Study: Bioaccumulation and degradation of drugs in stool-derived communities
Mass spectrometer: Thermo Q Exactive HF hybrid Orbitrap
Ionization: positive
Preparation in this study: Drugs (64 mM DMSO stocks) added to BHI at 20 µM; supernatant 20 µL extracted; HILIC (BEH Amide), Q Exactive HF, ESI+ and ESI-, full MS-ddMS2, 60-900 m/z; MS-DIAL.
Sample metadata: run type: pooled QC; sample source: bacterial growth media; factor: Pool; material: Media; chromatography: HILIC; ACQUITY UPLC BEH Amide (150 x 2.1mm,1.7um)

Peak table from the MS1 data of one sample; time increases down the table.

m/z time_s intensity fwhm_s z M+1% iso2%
304.1659 133 4.2e6 2 1 18 -
404.1330 133 2.7e6 2 1 11 -
689.4349 133 2.2e6 3 1 33 7
358.1429 133 2.0e6 3 1 14 -
239.1390 133 1.7e6 3 1 17 -
604.3454 133 1.4e6 3 1 35 -
209.1285 133 1.4e6 3 - - -
240.1706 133 1.3e6 2 - - -
140.0819 133 1.1e6 2 - - -
346.2338 133 9.1e5 3 - - -
258.1337 133 7.5e5 3 - - -
123.0554 133 5.1e5 5 - - -
279.6679 133 4.9e5 3 - - -
236.0587 133 4.6e5 3 - - -
145.1336 133 4.3e5 2 - - -
344.1816 133 2.2e6 2 1 19 -
235.0747 133 1.6e6 3 - - -
225.1235 133 1.2e6 5 - - -
484.3126 133 7.3e5 2 - - -
429.2348 133 7.3e5 2 - - -
199.1078 133 4.8e5 4 - - -
132.5721 133 3.5e5 2 - - -
180.1019 134 2.4e6 3 - - -
345.2211 134 1.1e6 3 2 46 -
203.1293 134 1.1e6 2 - - -
317.1819 134 9.0e5 3 - - -
232.1676 134 5.7e5 4 - - -
193.0971 134 5.3e5 3 - - -
291.1338 134 3.7e5 3 - - -
219.0975 134 3.6e5 4 - - -
653.3394 134 3.6e5 3 - - -
233.1034 134 1.7e6 2 - - -
338.1823 134 1.6e6 3 1 18 -
419.2321 134 1.5e6 3 1 19 -
162.0762 134 6.8e5 3 - - -
228.1231 134 5.6e5 2 - - -
713.0672 134 2.6e6 3 - - -
715.0642 134 2.3e6 3 1 8 60
711.0701 134 2.2e6 3 - - -
709.0731 134 1.2e6 3 - - -
329.1498 134 1.1e6 2 - - -
474.2351 134 8.3e5 2 1 35 -
719.0582 134 5.5e5 2 - - -
226.1185 134 4.7e5 2 - - -
340.0476 134 3.6e5 2 - - -
303.2109 134 3.6e5 3 - - -
343.1878 135 2.9e6 2 1 16 -
132.0656 135 2.6e6 2 - - -
146.0812 135 1.4e6 3 - - -
279.0978 135 1.0e6 2 1 12 -
338.0501 135 5.9e5 2 - - -
334.1399 135 5.3e5 2 - - -
444.0568 135 5.1e5 2 - - -
446.0541 135 3.8e5 2 - - -
63.7895 135 3.6e5 2 - - -
202.0823 135 2.5e6 2 - - -
160.1081 135 2.4e6 2 - - -
247.1079 135 2.0e6 2 1 15 -
336.1918 135 1.3e6 3 - - -
185.0556 135 1.1e6 2 - - -
229.0833 135 6.9e5 2 - - -
332.1273 135 6.6e5 2 - - -
130.0500 135 5.1e5 5 - - -
169.0607 135 3.9e5 2 - - -
157.1084 136 1.4e6 2 - - -
375.1911 136 1.3e6 2 - - -
490.2763 136 1.2e6 3 - - -
63.7915 136 8.9e5 2 - - -
371.1927 136 6.3e5 2 - - -
167.1179 136 5.5e5 1 - - -
237.1347 136 4.5e5 2 - - -
256.1296 136 4.1e5 2 - - -
194.1290 136 4.1e5 2 - - -
216.0978 136 3.2e6 3 - - -
273.1917 136 2.1e6 2 - - -
196.0967 136 1.7e6 3 - - -
84.9117 136 1.5e6 3 - - -
159.1241 136 1.4e6 2 - - -
63.7904 136 1.3e6 2 - - -
199.0715 136 9.4e5 4 - - -
235.1438 136 9.2e5 2 - - -
86.9090 136 6.8e5 2 - - -
288.1556 136 5.9e5 3 - - -
201.1236 136 5.8e5 2 - - -
223.1074 136 5.0e5 2 - - -
321.1557 136 3.9e5 2 - - -
141.1022 136 4.3e6 2 - - -
260.1428 136 4.2e6 2 1 7 -
229.0641 136 3.7e6 2 - - -
227.1390 136 3.6e6 2 - - -
408.2243 136 2.4e6 2 - - -
287.1715 136 1.9e6 2 - - -
477.2375 136 1.6e6 3 - - -
210.1006 136 1.3e6 1 - - -
601.3343 136 1.1e6 2 - - -
213.1597 136 6.4e5 2 - - -
417.2164 136 6.3e5 4 - - -
313.1433 136 5.8e5 30 - - -
110.0715 136 5.5e5 2 - - -
116.1071 136 4.3e5 2 - - -
111.0919 136 4.2e5 3 - - -
461.2429 137 5.0e6 3 1 25 -
499.1986 137 3.2e6 3 1 20 -
84.0812 137 2.3e6 2 - - -
269.1261 137 1.9e6 1 - - -
515.1936 137 1.1e6 2 - - -
96.3098 137 8.7e5 2 - - -
359.2288 137 7.5e5 2 - - -
96.3117 137 6.9e5 2 - - -
272.1607 137 5.8e5 3 - - -
158.0812 137 5.0e5 7 - - -
145.1084 137 2.2e6 2 - - -
553.3345 137 1.9e6 7 1 31 -
409.1872 137 1.4e6 1 - - -
215.1390 137 1.3e6 2 - - -
77.0392 137 1.2e6 1 - - -
354.9418 137 9.5e5 1 - - -
468.2457 137 4.6e5 1 - - -
167.0834 137 4.4e6 2 - - -
210.1285 137 3.6e6 2 - - -
146.0601 137 3.0e6 2 - - -
112.8959 137 2.9e6 4 - - -
159.0917 137 2.7e6 2 - - -
144.0809 137 2.6e6 2 - - -
91.0546 137 2.4e6 2 - - -
121.0779 137 1.6e6 1 - - -
165.4885 137 1.5e6 2 - - -
132.0809 137 1.5e6 2 - - -
315.1817 137 1.4e6 2 - - -
166.6872 137 1.3e6 2 - - -
93.0702 137 1.2e6 1 - - -
315.9306 137 1.2e6 2 - - -
206.0946 137 1.1e6 2 - - -
119.0731 137 9.9e5 1 - - -
190.0863 137 8.9e5 2 - - -
240.1454 137 8.5e5 1 - - -
102.0467 137 7.1e5 1 - - -
121.0650 137 6.7e5 1 - - -
165.4846 137 6.7e5 2 - - -
317.9281 137 6.1e5 2 - - -
105.0701 137 5.0e5 2 - - -
457.1962 138 2.8e6 2 - - -
484.0438 138 2.2e6 2 - - -
130.0652 138 2.0e6 3 - - -
353.1374 138 1.3e6 2 - - -
114.8930 138 1.3e6 3 - - -
207.1128 138 1.1e6 2 - - -
112.0508 138 1.1e6 2 - - -
545.1175 138 9.8e5 2 - - -
192.0956 138 8.8e5 2 - - -
629.2458 138 7.4e5 2 - - -
607.1687 138 6.2e5 2 - - -
60.4989 138 5.8e5 2 - - -
325.9594 138 4.7e6 2 - - -
282.0485 138 2.7e6 3 - - -
404.1351 138 2.0e6 2 - - -
528.9946 138 1.8e6 2 - - -
591.2905 138 1.1e6 5 - - -
244.0928 138 1.1e6 2 - - -
254.0849 138 8.8e5 2 - - -
409.9208 139 3.1e6 2 - - -
206.8859 139 2.7e6 2 - - -
124.9227 139 1.8e6 2 - - -
252.0456 139 1.7e6 3 - - -
114.0915 139 1.5e6 4 - - -
411.9188 139 1.4e6 2 - - -
201.0888 139 1.2e6 3 - - -
331.1166 139 1.2e6 2 - - -
117.1023 139 1.1e6 2 - - -
602.3657 139 6.7e5 2 - - -
79.9901 139 6.1e5 3 - - -
394.2084 139 5.4e5 2 - - -
340.1057 139 3.9e5 2 - - -
131.1180 139 3.8e6 2 - - -
290.8473 139 3.5e6 3 - - -
433.2445 139 2.5e6 3 - - -
399.2601 139 1.7e6 6 - - -
293.9731 139 1.4e6 2 - - -
302.1500 139 1.4e6 3 - - -
437.2160 139 1.2e6 6 - - -
471.2002 139 1.1e6 4 - - -
292.8454 139 1.1e6 3 - - -
293.1130 139 7.6e5 2 - - -
280.8186 139 4.5e5 2 - - -
375.9364 139 3.6e6 2 - - -
377.0641 139 3.5e6 2 - - -
132.5282 139 1.9e6 2 - - -
131.6777 139 1.7e6 2 - - -
427.2190 139 1.4e6 2 - - -
459.8976 139 1.3e6 2 - - -
345.1844 139 1.2e6 2 - - -
377.9345 139 1.2e6 2 - - -
465.1749 139 1.1e6 2 - - -
379.0622 139 9.1e5 2 - - -
543.8588 139 9.0e5 2 - - -
587.3174 139 5.6e5 2 - - -
294.2275 139 5.2e5 3 - - -
173.1285 140 2.0e6 3 - - -
87.0938 140 1.5e6 2 - - -
558.3133 140 9.2e5 2 - - -
75.0322 140 6.1e5 3 - - -
265.1117 140 3.8e6 2 - - -
209.1284 140 2.5e6 2 - - -
524.3079 140 2.1e6 3 1 38 -
242.1611 140 1.8e6 2 - - -
195.1606 140 1.3e6 2 - - -
301.0951 140 1.1e6 5 - - -
441.2343 140 7.3e5 2 - - -
728.4061 140 5.8e5 3 - - -
592.2921 140 3.9e5 3 - - -
295.1653 141 3.4e6 3 - - -
332.2180 141 1.8e6 3 1 30 -
300.0415 141 1.7e6 3 - - -
305.0665 141 1.7e6 3 - - -
431.2319 141 1.5e6 3 - - -
227.1522 141 1.1e6 2 - - -
334.1790 141 9.6e5 2 - - -
469.1883 141 9.6e5 2 - - -
366.2023 141 6.8e5 3 - - -
442.2660 141 5.9e5 2 - - -
264.1105 141 5.5e5 3 - - -
618.2593 141 1.6e6 2 - - -
243.0601 141 1.2e6 2 - - -
257.1497 141 1.1e6 2 - - -
391.2077 141 1.0e6 3 - - -
70.0658 141 8.8e5 2 - - -
359.2287 141 8.8e5 3 - - -
656.2152 141 6.2e5 2 - - -
570.2712 141 4.0e5 2 - - -
203.2231 142 4.8e6 3 1 12 -
326.1477 142 3.2e6 3 1 13 -
196.0969 142 1.7e6 2 - - -
360.1917 142 1.5e6 2 - - -
227.1390 142 1.3e6 2 - - -
230.1521 142 1.2e6 3 - - -
292.1654 142 9.3e5 2 - - -
286.1395 142 7.7e5 2 - - -
397.1845 142 7.3e5 2 - - -
607.3814 142 6.7e5 2 - - -
235.1190 142 6.6e5 2 - - -
333.1212 142 5.8e5 3 - - -
340.1634 142 4.7e6 2 1 22 -
144.1019 142 3.5e6 2 - - -
330.1660 142 3.4e6 5 - - -
368.1221 142 1.9e6 3 - - -
160.0969 142 1.8e6 2 - - -
631.3452 142 1.7e6 1 - - -
588.3505 142 1.7e6 2 - - -
550.7925 142 1.6e6 3 2 51 -
270.1562 142 1.4e6 3 - - -
239.1137 142 1.4e6 2 - - -
233.0436 142 1.4e6 2 - - -
711.3602 142 1.3e6 2 2 94 -
384.1897 142 1.1e6 2 - - -
562.2901 142 1.0e6 2 - - -
370.1740 142 1.0e6 3 - - -
765.4867 142 7.9e5 2 - - -
379.2077 142 7.0e5 2 - - -
626.3075 142 5.9e5 2 - - -
404.1581 142 5.8e5 2 - - -
84.0812 142 5.4e5 2 - - -
202.1226 142 4.8e5 2 - - -
182.0812 142 3.2e6 2 - - -
360.1320 142 2.4e6 2 - - -
86.0999 142 2.0e6 2 - - -
461.2603 142 1.8e6 4 1 27 -
212.1394 142 1.7e6 2 - - -
86.0827 142 1.5e6 3 - - -
356.1583 142 1.1e6 2 - - -
479.2980 142 9.6e5 2 - - -
777.4105 142 7.4e5 3 - - -
876.4009 142 6.2e5 2 - - -
350.1742 142 5.6e5 3 - - -
425.2755 142 4.9e5 4 - - -
322.1762 143 4.1e6 2 1 17 -
132.1095 143 3.4e6 2 - - -
313.1276 143 3.2e6 2 - - -
838.4456 143 2.9e6 2 1 52 -
318.2026 143 2.1e6 2 - - -
86.1118 143 1.9e6 5 - - -
358.1196 143 1.2e6 2 - - -
86.1008 143 9.7e5 4 - - -
102.0916 143 6.9e5 2 - - -
242.1137 143 6.8e5 2 - - -
255.1341 143 4.8e5 2 - - -
553.2982 143 4.0e6 2 - - -
329.1819 143 3.8e6 2 - - -
275.1713 143 3.7e6 2 - - -
320.1636 143 3.0e6 2 - - -
326.2073 143 2.8e6 4 - - -
617.3286 143 1.7e6 2 - - -
859.3952 143 1.5e6 2 - - -
221.0922 143 1.1e6 1 - - -
80.0499 143 7.6e5 2 - - -
102.0552 143 7.6e5 2 - - -
249.1267 144 3.5e6 3 - - -
117.7255 144 3.2e6 2 - - -
821.4389 144 2.2e6 3 - - -
257.1473 144 2.2e6 2 - - -
462.3037 144 4.0e6 2 - - -
118.4490 144 2.9e6 2 - - -
443.2862 144 2.9e6 2 - - -
236.1622 144 2.0e6 2 - - -
140.0682 144 1.8e6 3 - - -
371.1925 144 1.1e6 4 - - -
693.4295 145 4.6e6 3 1 44 -
70.0656 145 2.4e6 2 - - -
527.3186 145 1.4e6 2 - - -
417.2703 145 1.1e6 4 - - -
614.3061 145 1.6e6 3 - - -
97.0763 145 1.2e6 2 - - -
635.3393 146 4.2e6 3 1 38 -
62.0606 146 3.7e6 2 - - -
292.1654 146 3.3e6 2 - - -
326.1475 146 3.0e6 2 - - -
673.2953 146 1.7e6 3 - - -
300.1917 146 1.7e6 2 - - -
64.0381 146 1.0e6 2 - - -
208.1808 146 3.7e6 2 - - -
600.2460 146 2.4e6 2 - - -
805.3910 146 2.2e6 2 1 56 -
243.1088 146 1.8e6 2 - - -
224.1393 146 1.8e6 2 - - -
419.7261 146 1.3e6 2 - - -
389.2395 146 1.3e6 2 - - -
876.4010 146 9.8e5 2 1 61 -
399.2603 146 9.1e5 2 - - -
200.1645 146 5.7e5 5 - - -
518.2644 146 1.7e6 2 - - -
510.3287 146 1.6e6 2 - - -
61.0113 146 1.5e6 2 - - -
366.2023 146 1.2e6 2 - - -
148.0427 146 1.1e6 2 - - -
486.2923 146 1.1e6 2 - - -
145.0972 146 1.0e6 2 - - -
383.2289 146 9.9e5 2 - - -
352.1866 146 6.4e5 4 - - -
235.1189 146 5.1e5 3 - - -
378.2139 146 4.5e5 2 - - -
279.1339 147 4.4e6 4 - - -
213.1233 147 4.1e6 4 - - -
102.0552 147 3.7e6 2 - - -
747.3383 147 3.2e6 2 1 40 -
151.0579 147 2.8e6 2 - - -
276.1343 147 2.2e6 2 - - -
553.3342 147 2.2e6 3 1 56 -
242.1134 147 1.9e6 2 - - -
417.2131 147 1.8e6 2 - - -
146.0811 147 1.6e6 2 - - -
814.4555 147 1.6e6 2 - - -
141.0819 147 1.5e6 2 - - -
320.1621 147 1.3e6 2 - - -
87.0267 147 1.2e6 2 - - -
450.2444 147 1.2e6 2 - - -
100.0760 147 1.2e6 4 - - -
157.1021 147 1.2e6 2 - - -
610.3559 147 1.1e6 2 - - -
401.2873 147 1.0e6 2 - - -
345.2133 147 9.3e5 4 - - -
151.0552 147 8.4e5 2 - - -
473.2970 147 7.8e5 2 - - -
314.2074 147 6.9e5 2 - - -
160.1044 147 6.8e5 2 - - -
353.0286 147 5.4e5 2 - - -
297.1558 147 5.3e5 2 - - -
657.2466 147 4.7e5 2 - - -
456.2816 147 4.2e5 3 - - -
205.0972 147 3.8e5 3 - - -
488.2518 147 3.8e5 3 - - -
619.2906 147 4.5e6 3 1 37 -
195.1605 147 3.1e6 2 - - -
796.3640 147 1.8e6 2 1 44 -
221.0920 147 1.4e6 3 - - -
306.1469 147 1.1e6 3 - - -
357.1767 147 8.5e5 4 - - -
112.1032 147 7.3e5 2 - - -
241.1546 147 7.1e5 3 - - -
382.2447 147 6.5e5 3 - - -
444.2820 147 6.4e5 3 - - -
795.4236 147 5.8e5 2 - - -
370.1738 147 4.6e5 3 - - -
736.9305 147 4.0e5 3 - - -
267.1339 148 4.7e6 3 1 13 -
126.1027 148 9.8e5 3 - - -
429.2706 148 8.8e5 3 - - -
199.1079 148 4.6e5 4 - - -
329.1280 148 4.1e5 2 - - -
185.0921 148 3.5e5 4 - - -
72.4882 148 2.4e6 2 - - -
74.0969 148 2.0e6 4 - - -
274.1761 148 1.6e6 2 - - -
157.0972 148 1.4e6 3 - - -
155.0814 148 1.4e6 3 - - -
326.7050 148 1.3e6 1 - - -
72.4895 148 1.3e6 3 - - -
163.0978 148 1.0e6 2 - - -
163.1022 148 6.9e5 2 - - -
72.5997 148 6.9e5 2 - - -
540.3082 148 5.2e5 3 - - -
300.2025 148 5.1e5 2 - - -
